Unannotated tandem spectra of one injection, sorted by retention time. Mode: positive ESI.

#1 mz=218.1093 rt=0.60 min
105.0349 , 65
178.9999 , 39
197.0136 , 85
215.0241 , 100
216.1355 , 24
218.1091 , 76

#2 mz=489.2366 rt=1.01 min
143.1074 , 2
169.0181 , 4
180.0922 , 2
187.0278 , 11
199.0649 , 5
205.0387 , 22
206.0423 , 3
217.0745 , 11
223.0484 , 8
235.0863 , 5
311.1174 , 35
312.1185 , 5
329.1276 , 100
330.1306 , 17
331.1380 , 3
347.1410 , 2

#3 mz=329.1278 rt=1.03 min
105.0330 , 26
143.0370 , 6
149.0602 , 100
161.0473 , 7
169.0168 , 6
171.0861 , 5
179.0590 , 8
181.0543 , 3
186.0245 , 2
187.0294 , 13
188.0342 , 4
199.0644 , 5
204.0255 , 3
205.0386 , 33
206.0370 , 3
217.0751 , 13
223.0485 , 7
311.1128 , 4

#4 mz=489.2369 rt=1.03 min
143.1078 , 4
171.0867 , 4
180.0913 , 3
181.0542 , 3
187.0299 , 18
188.0326 , 3
199.0625 , 6
205.0387 , 33
206.0436 , 3
217.0770 , 16
223.0474 , 12
235.0819 , 4
311.1185 , 38
312.1209 , 9
329.1288 , 100
330.1314 , 15
331.1381 , 8
337.1065 , 3

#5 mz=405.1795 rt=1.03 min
84.9584 , 4
105.0343 , 4
181.0550 , 9
187.0271 , 4
199.0643 , 42
200.0686 , 6
207.0622 , 5
217.0419 , 5
217.0749 , 100
218.0767 , 16
219.0728 , 5
227.0619 , 9
233.0731 , 7
235.0862 , 27
245.0714 , 65
246.0776 , 6
263.0816 , 39
277.0948 , 7

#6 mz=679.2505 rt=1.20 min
337.1053 , 54
338.1104 , 10
365.1351 , 100
366.1395 , 23
367.1400 , 3

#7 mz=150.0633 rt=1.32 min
77.0385 , 19
78.0420 , 4
95.0486 , 28
105.0351 , 100
106.0396 , 5

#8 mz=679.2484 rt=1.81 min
337.1045 , 45
338.1101 , 12
365.1357 , 100
366.1377 , 24

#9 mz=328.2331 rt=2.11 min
105.0322 , 28
133.0865 , 5
149.0597 , 100
283.1641 , 16

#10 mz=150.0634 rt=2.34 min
77.0379 , 17
89.0378 , 4
95.0487 , 42
95.0865 , 4
105.0345 , 100
106.0396 , 5

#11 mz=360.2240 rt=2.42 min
87.0425 , 13
105.0328 , 76
106.0377 , 5
129.0561 , 5
131.0737 , 8
149.0224 , 10
152.0469 , 6
163.0752 , 100
164.0772 , 8
167.0697 , 62
181.0473 , 12
215.0224 , 5
243.0542 , 5
261.0630 , 8

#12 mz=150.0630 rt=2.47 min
77.0385 , 24
95.0482 , 29
105.0334 , 100
106.0468 , 9
122.0167 , 4

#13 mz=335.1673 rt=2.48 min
105.0328 , 39
106.0359 , 14
149.0595 , 100
150.0635 , 47
160.9919 , 6
166.9789 , 7
167.0712 , 5
181.0482 , 5
197.0130 , 6
215.0226 , 9
244.9751 , 9
303.1404 , 62
304.1446 , 11

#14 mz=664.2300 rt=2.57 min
106.0647 , 94
107.0679 , 7
113.9997 , 4
160.0429 , 54
161.0464 , 4
164.0521 , 7
174.0554 , 48
175.0590 , 6
191.0815 , 6
192.0480 , 63
193.0521 , 9
211.0715 , 13
218.0287 , 4
305.0962 , 8
333.0898 , 9
350.1163 , 100
351.1197 , 20
352.1166 , 6

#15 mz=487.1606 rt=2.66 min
209.0785 , 42
210.0830 , 5
301.0735 , 100
302.0755 , 14
303.0704 , 6

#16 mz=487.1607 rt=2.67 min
209.0792 , 44
210.0806 , 4
226.0289 , 3
299.1470 , 3
301.0732 , 100
302.0763 , 12
303.0696 , 5

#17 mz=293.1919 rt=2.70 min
81.0694 , 13
84.0786 , 15
95.0852 , 9
99.0437 , 8
101.0237 , 8
102.0910 , 71
103.0954 , 4
105.0328 , 4
123.1167 , 35
128.1046 , 4
145.0504 , 58
146.0527 , 3
150.0779 , 11
193.1370 , 8
202.1075 , 100
203.1113 , 9
228.1231 , 4
243.0523 , 3

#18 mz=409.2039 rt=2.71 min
148.0752 , 7
261.0665 , 3
347.1689 , 3
391.1933 , 90
392.1990 , 18
393.1962 , 3
407.1893 , 13
409.2037 , 100

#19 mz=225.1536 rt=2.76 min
95.0601 , 12
96.0681 , 27
97.0679 , 3
105.0309 , 2
109.0761 , 11
110.0820 , 3
119.0835 , 2
121.0685 , 3
121.1032 , 2
123.0892 , 3
135.0916 , 3
137.1071 , 3
151.1203 , 2
165.1378 , 2
179.1555 , 35
180.1546 , 5
207.1500 , 100
208.1520 , 15

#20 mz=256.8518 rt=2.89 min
79.0529 , 9
81.0690 , 20
84.0790 , 17
91.0526 , 8
95.0495 , 6
95.0851 , 7
101.0224 , 9
102.0908 , 100
103.0944 , 12
105.0697 , 8
111.0440 , 7
123.1163 , 35
128.1084 , 12
145.0488 , 38
146.0537 , 7
153.0926 , 6
163.0740 , 10
202.1073 , 29

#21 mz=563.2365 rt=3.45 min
227.0596 , 4
245.0699 , 11
247.0954 , 17
263.0807 , 21
267.1565 , 11
285.1324 , 6
293.1355 , 3
295.1510 , 3
301.0967 , 38
302.0993 , 7
305.1350 , 3
307.1542 , 3
319.1062 , 100
320.1100 , 14
321.1284 , 7
337.1054 , 10
466.2544 , 3
563.2364 , 5

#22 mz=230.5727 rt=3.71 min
77.0379 , 7
95.0488 , 10
100.9897 , 3
105.0335 , 100
106.0372 , 10
119.0018 , 3
137.0128 , 3
145.0174 , 5
149.0601 , 44
150.0628 , 6
160.9910 , 19
163.0282 , 7
179.0019 , 39
181.0398 , 3
197.0129 , 68
198.0154 , 6
215.0234 , 97
216.0268 , 8

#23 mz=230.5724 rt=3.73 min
77.0378 , 10
95.0491 , 12
100.9908 , 3
105.0331 , 100
106.0365 , 9
116.9995 , 2
119.0013 , 5
149.0598 , 41
150.0632 , 6
160.9917 , 18
163.0292 , 4
179.0021 , 31
180.0058 , 4
181.0368 , 4
197.0130 , 64
198.0163 , 4
215.0233 , 88
216.0276 , 7

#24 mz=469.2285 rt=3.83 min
119.0852 , 20
131.0860 , 22
133.0965 , 22
145.1009 , 27
147.1176 , 22
159.1164 , 18
213.1654 , 22
221.1525 , 20
335.2379 , 36
337.2540 , 21
341.2491 , 26
351.2318 , 18
353.2477 , 53
355.2640 , 100
356.2657 , 25
371.2571 , 39
373.2763 , 20
467.2607 , 28

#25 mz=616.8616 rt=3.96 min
89.0588 , 35
133.0860 , 51
167.0704 , 12
177.1124 , 20
305.1352 , 29
331.9526 , 12
337.1076 , 14
393.9715 , 23
413.9791 , 15
415.9733 , 14
455.9845 , 20
475.9943 , 25
477.9895 , 38
481.2564 , 10
540.0043 , 100
558.0192 , 33
569.3091 , 8
613.3433 , 9

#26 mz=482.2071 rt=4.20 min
107.0488 , 100
108.0520 , 7
126.0219 , 16
133.0647 , 7
147.0810 , 10
158.9970 , 21
159.1165 , 5
161.1338 , 5
177.0075 , 17
189.1276 , 19
251.0951 , 11
260.0995 , 12
283.1697 , 21
284.1740 , 5
337.2536 , 7
355.2665 , 5
357.1386 , 9
462.2702 , 5

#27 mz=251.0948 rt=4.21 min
77.0380 , 3
95.0494 , 4
98.9749 , 61
105.0445 , 8
105.0690 , 3
107.0490 , 100
108.0515 , 5
116.9863 , 35
131.0855 , 3
133.0647 , 9
134.9971 , 19
147.0813 , 8
153.0094 , 3
158.9962 , 13
177.0070 , 11
188.0807 , 3
231.0686 , 3
235.1308 , 3

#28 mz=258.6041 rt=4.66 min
77.0376 , 8
85.0286 , 10
91.0525 , 8
95.0485 , 8
95.0834 , 7
105.0330 , 100
105.0683 , 8
106.0364 , 10
123.0852 , 5
144.1023 , 7
147.1176 , 5
160.9888 , 6
161.1366 , 6
163.0763 , 61
179.0028 , 22
197.0112 , 51
207.0501 , 6
215.0228 , 63

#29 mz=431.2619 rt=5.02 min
95.0859 , 5
107.0860 , 4
121.1004 , 5
123.0795 , 6
125.0957 , 14
139.1125 , 5
161.1342 , 4
171.1000 , 4
189.1131 , 10
227.1296 , 19
245.1383 , 5
261.1319 , 24
339.2697 , 5
414.3076 , 4
428.2312 , 5
429.2391 , 4
429.2862 , 4
431.2613 , 100

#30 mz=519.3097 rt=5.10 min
107.0863 , 2
109.0998 , 2
133.1005 , 2
143.0866 , 2
147.1179 , 2
159.1173 , 2
261.1127 , 8
262.1099 , 2
337.1032 , 2
349.1844 , 15
350.1870 , 3
463.1974 , 2
475.2160 , 2
502.3533 , 3
516.2834 , 3
517.2744 , 12
517.3118 , 8
519.3127 , 100

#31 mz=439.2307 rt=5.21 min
81.0689 , 9
95.0852 , 7
107.0857 , 8
121.1006 , 6
133.1000 , 8
141.0920 , 6
147.1160 , 7
149.0608 , 8
159.0862 , 7
159.1173 , 6
161.0975 , 8
189.1220 , 7
249.1506 , 11
397.2719 , 7
436.2733 , 51
437.2157 , 12
437.2527 , 41
439.2322 , 100

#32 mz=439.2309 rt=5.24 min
95.0854 , 7
105.0721 , 6
107.0859 , 5
123.0793 , 7
133.1007 , 7
135.0830 , 6
135.1147 , 6
145.0992 , 5
149.0604 , 5
151.0756 , 6
189.1114 , 5
247.0861 , 9
249.1505 , 5
351.1849 , 6
436.2793 , 40
437.2217 , 12
437.2560 , 15
439.2305 , 100

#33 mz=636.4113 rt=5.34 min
84.0438 , 4
126.0547 , 53
127.0583 , 4
138.0552 , 27
139.0598 , 3
144.0654 , 7
159.1167 , 3
168.0662 , 16
186.0766 , 17
204.0872 , 100
205.0909 , 9
222.1003 , 4
227.1284 , 4
323.1815 , 3
337.1071 , 7
397.3117 , 15
398.3127 , 4
633.3586 , 3

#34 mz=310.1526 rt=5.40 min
91.0534 , 38
93.0695 , 22
105.0679 , 23
107.0480 , 42
119.0483 , 23
129.0707 , 26
130.0411 , 29
131.0492 , 37
133.0641 , 47
135.0798 , 22
137.0600 , 66
147.0447 , 72
161.0609 , 40
162.0687 , 99
207.0806 , 34
229.0855 , 25
235.0763 , 100
236.0832 , 23

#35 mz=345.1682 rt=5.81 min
83.0851 , 6
93.0688 , 9
95.0846 , 14
105.0333 , 100
105.0710 , 13
106.0363 , 9
107.0844 , 10
109.1006 , 13
121.1017 , 6
123.0826 , 6
135.0827 , 8
135.1159 , 6
155.1095 , 12
163.0761 , 95
163.1130 , 6
164.0813 , 15
189.1147 , 10
345.1651 , 11

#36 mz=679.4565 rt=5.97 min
211.0960 , 8
245.0477 , 8
335.2205 , 48
336.2239 , 7
337.1055 , 49
337.2363 , 8
338.1104 , 10
349.1482 , 9
365.1375 , 100
365.1946 , 37
365.2297 , 28
366.1414 , 17
366.1995 , 7
367.1556 , 14
367.2109 , 58
368.2144 , 12
677.4450 , 13
679.4603 , 64

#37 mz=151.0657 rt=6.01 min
77.0381 , 24
78.0415 , 3
95.0489 , 31
96.0523 , 4
105.0351 , 100
106.0381 , 15
149.0604 , 17

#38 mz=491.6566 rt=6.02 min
105.0333 , 40
106.0367 , 3
149.0604 , 63
150.0636 , 7
179.0027 , 4
197.0132 , 8
215.0237 , 11
267.0553 , 6
273.0787 , 2
285.0659 , 9
334.0979 , 100
335.1005 , 12
345.0653 , 4
371.0815 , 12
372.0851 , 3
389.0918 , 9
475.1077 , 29
476.1103 , 9

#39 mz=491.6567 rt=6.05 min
105.0334 , 43
106.0369 , 4
149.0605 , 66
150.0639 , 7
179.0029 , 3
197.0127 , 7
215.0237 , 11
267.0558 , 6
273.0783 , 3
285.0654 , 9
334.0981 , 100
335.1011 , 13
345.0656 , 4
371.0822 , 14
372.0841 , 3
389.0924 , 9
475.1078 , 30
476.1116 , 9

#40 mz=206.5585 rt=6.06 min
77.0378 , 18
95.0476 , 21
105.0338 , 100
106.0367 , 8
116.9994 , 6
150.9848 , 14
160.9906 , 21
168.9950 , 10
179.0024 , 32
180.0086 , 4
184.0044 , 4
197.0134 , 67

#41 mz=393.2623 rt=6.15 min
95.0856 , 5
107.0865 , 7
121.1037 , 6
125.0970 , 5
132.0661 , 7
133.0995 , 5
189.1620 , 5
201.1517 , 5
202.1533 , 11
203.1534 , 7
215.0223 , 7
227.1286 , 5
245.0735 , 5
263.0794 , 7
285.0680 , 5
336.1918 , 5
391.2463 , 12
393.2629 , 100

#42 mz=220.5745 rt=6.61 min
77.0381 , 10
95.0486 , 27
105.0335 , 100
106.0468 , 7
150.9843 , 21
160.9924 , 16
167.0016 , 6
168.9946 , 23
179.0023 , 44
184.0057 , 6
197.0140 , 72
215.0236 , 100
217.0762 , 6

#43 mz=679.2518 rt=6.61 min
335.1925 , 4
335.2199 , 6
337.1061 , 100
338.1093 , 20
339.1112 , 3
353.2013 , 3
365.1375 , 67
366.1411 , 14
367.1437 , 3
677.3423 , 2

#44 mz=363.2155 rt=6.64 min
95.0476 , 7
105.0340 , 100
106.0359 , 13
149.0255 , 6
149.1317 , 6
163.0762 , 64
164.0801 , 30
165.0524 , 15
165.0846 , 8
180.1117 , 6
197.0158 , 8
205.1215 , 9
215.0213 , 24
243.1003 , 11
361.2357 , 29

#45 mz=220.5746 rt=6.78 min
77.0382 , 14
78.0403 , 3
95.0486 , 11
105.0334 , 100
106.0372 , 10
117.0015 , 4
132.9739 , 3
150.9843 , 30
160.9938 , 12
168.9958 , 10
179.0033 , 39
197.0135 , 57
198.0173 , 7
212.9841 , 6
214.9882 , 5
215.0243 , 80
216.0257 , 5
219.0193 , 4

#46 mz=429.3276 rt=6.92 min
95.0878 , 1
105.0718 , 1
109.1045 , 1
121.1036 , 1
133.1014 , 1
159.1177 , 1
163.1147 , 1
177.1358 , 1
203.1837 , 1
233.0769 , 1
251.0856 , 1
337.2103 , 1
341.2070 , 1
427.3104 , 10
429.3273 , 100

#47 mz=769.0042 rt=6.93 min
89.0617 , 57
121.0682 , 20
133.0900 , 100
144.0813 , 24
155.1045 , 15
165.0959 , 17
166.0963 , 26
177.1175 , 58
188.1107 , 16
210.1247 , 13
221.1453 , 19
247.2136 , 63
291.2415 , 56
292.2440 , 13
407.2152 , 15
451.2408 , 17
495.2708 , 13
765.5199 , 19

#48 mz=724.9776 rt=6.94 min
87.0465 , 13
89.0618 , 52
121.0682 , 22
133.0900 , 100
144.0820 , 25
147.0844 , 17
165.0964 , 18
166.0957 , 15
177.1178 , 52
188.1102 , 19
221.1456 , 18
247.2132 , 60
291.2405 , 49
365.1461 , 25
407.2165 , 20
451.2422 , 18
721.4909 , 20
722.4896 , 13

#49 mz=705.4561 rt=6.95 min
89.0624 , 10
121.0687 , 5
124.0848 , 3
133.0906 , 14
144.0824 , 4
165.0973 , 3
166.0971 , 4
177.1188 , 9
247.2146 , 10
291.2414 , 7
365.1479 , 28
366.1507 , 6
407.2163 , 3
451.2441 , 4
702.4358 , 7
702.9390 , 6
703.4427 , 3
705.4458 , 100

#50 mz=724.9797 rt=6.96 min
89.0620 , 52
102.0709 , 14
121.0682 , 21
133.0905 , 100
144.0827 , 25
165.0970 , 20
166.0961 , 22
177.1185 , 49
188.1107 , 16
221.1469 , 16
247.2142 , 66
291.2416 , 49
407.2177 , 23
423.2122 , 15
451.2447 , 18
495.2707 , 16
721.4950 , 23
722.4971 , 18

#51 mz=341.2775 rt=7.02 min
81.0722 , 1
95.0522 , 1
95.0914 , 1
105.0364 , 32
106.0410 , 1
109.1024 , 1
121.1040 , 1
147.1212 , 1
163.0341 , 1
163.0814 , 32
164.0844 , 2
215.0316 , 1
235.2532 , 1
339.2256 , 2
341.2778 , 100

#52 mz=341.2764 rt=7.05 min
81.0712 , 1
93.0727 , 1
95.0501 , 1
95.0887 , 1
105.0359 , 32
107.0888 , 1
109.1047 , 1
133.1049 , 1
155.1515 , 1
163.0806 , 30
164.0839 , 2
321.2331 , 1
339.2324 , 2
341.2766 , 100

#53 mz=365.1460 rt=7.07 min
71.0882 , 5
85.1033 , 7
89.0618 , 7
105.0356 , 4
123.1215 , 4
133.0892 , 9
149.1040 , 4
195.1337 , 4
241.2216 , 8
243.1056 , 8
365.1460 , 100

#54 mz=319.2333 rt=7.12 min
89.0611 , 7
95.0890 , 5
105.0346 , 7
135.0851 , 6
149.0624 , 8
150.0677 , 6
151.0700 , 5
207.0584 , 6
251.0856 , 6
273.1062 , 5
317.2022 , 8
319.2334 , 100

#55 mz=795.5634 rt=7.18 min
89.0602 , 1
133.0905 , 2
177.1152 , 1
319.2330 , 1
497.3346 , 1
792.6139 , 1
793.5464 , 6
795.5637 , 100

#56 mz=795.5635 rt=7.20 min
89.0611 , 1
133.0901 , 1
177.1162 , 1
793.5477 , 3
795.5638 , 100

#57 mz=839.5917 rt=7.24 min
89.0617 , 1
133.0898 , 2
177.1174 , 1
835.6423 , 1
836.6445 , 1
837.5720 , 1
839.5923 , 100

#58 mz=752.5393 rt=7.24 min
749.5225 , 2
752.5404 , 100

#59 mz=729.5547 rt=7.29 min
85.1033 , 11
87.0458 , 5
89.0617 , 55
99.1197 , 5
111.1199 , 6
113.1353 , 7
117.0945 , 11
127.1511 , 6
133.0898 , 100
134.0930 , 8
177.1180 , 49
178.1213 , 8
183.2169 , 7
221.1451 , 10
227.2449 , 6
271.2728 , 6
315.3003 , 8
729.5518 , 5

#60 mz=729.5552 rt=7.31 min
71.0863 , 6
85.1034 , 14
89.0619 , 47
99.1192 , 4
113.1355 , 8
117.0946 , 10
127.1512 , 6
131.0741 , 4
133.0899 , 100
134.0933 , 7
177.1178 , 45
183.2165 , 7
221.1450 , 10
227.2445 , 6
265.1711 , 6
271.2715 , 6
315.2995 , 6
729.5578 , 4

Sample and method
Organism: Homo sapiens
MS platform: maXis
Preparation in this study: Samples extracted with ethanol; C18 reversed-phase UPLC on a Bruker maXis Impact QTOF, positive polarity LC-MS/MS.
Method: C18 RP-UPLC maXis Impact positive mode
Material: feces
Clinical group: healthy late preterm infant
MassIVE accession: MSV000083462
